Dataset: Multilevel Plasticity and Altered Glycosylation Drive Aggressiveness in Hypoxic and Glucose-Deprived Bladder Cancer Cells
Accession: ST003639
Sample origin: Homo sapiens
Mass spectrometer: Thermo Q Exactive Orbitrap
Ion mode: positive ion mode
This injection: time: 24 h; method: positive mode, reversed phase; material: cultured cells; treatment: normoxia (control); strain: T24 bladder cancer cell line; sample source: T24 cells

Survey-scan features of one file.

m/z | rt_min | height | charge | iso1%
90.0089 | 0.06 | 1.3e5 | - | -
139.0205 | 0.08 | 6.8e4 | - | -
214.0895 | 0.10 | 4.8e4 | - | -
209.1535 | 0.13 | 4.8e4 | - | -
121.0076 | 0.15 | 4.8e4 | - | -
119.0398 | 0.19 | 4.1e4 | - | -
132.9705 | 0.21 | 5.1e4 | - | -
164.1069 | 0.23 | 4.4e4 | - | -
98.5156 | 0.26 | 6.9e4 | - | -
120.0279 | 0.26 | 5.6e4 | - | -
149.0597 | 0.26 | 5.2e4 | - | -
83.0610 | 0.26 | 5.2e4 | - | -
150.0913 | 0.26 | 5.1e4 | - | -
113.9597 | 0.30 | 1.4e5 | - | -
100.0842 | 0.30 | 5.9e4 | - | -
162.0548 | 0.30 | 5.1e4 | - | -
179.1429 | 0.30 | 4.3e4 | - | -
128.9998 | 0.32 | 5.9e4 | - | -
130.9613 | 0.32 | 5.9e4 | - | -
126.9722 | 0.32 | 4.9e4 | - | -
325.9202 | 0.32 | 4.8e4 | - | -
172.9930 | 0.32 | 4.5e4 | - | -
113.9963 | 0.34 | 1.5e5 | - | -
90.0090 | 0.36 | 1.5e5 | - | -
136.0635 | 0.36 | 1.5e5 | - | -
139.0196 | 0.36 | 6.7e4 | - | -
98.5156 | 0.36 | 6.3e4 | - | -
297.8745 | 0.36 | 4.9e4 | - | -
115.9795 | 0.36 | 4.7e4 | - | -
175.1116 | 0.39 | 5.2e4 | - | -
143.0701 | 0.39 | 4.9e4 | - | -
120.0282 | 0.41 | 5.8e4 | - | -
182.9917 | 0.41 | 5.1e4 | - | -
113.9320 | 0.43 | 1.4e5 | - | -
74.0688 | 0.43 | 5.8e4 | - | -
161.0119 | 0.45 | 5.9e4 | - | -
179.1429 | 0.45 | 5.1e4 | - | -
135.9797 | 0.47 | 1.5e5 | - | -
130.9695 | 0.50 | 1.3e5 | - | -
139.0941 | 0.50 | 5.7e4 | - | -
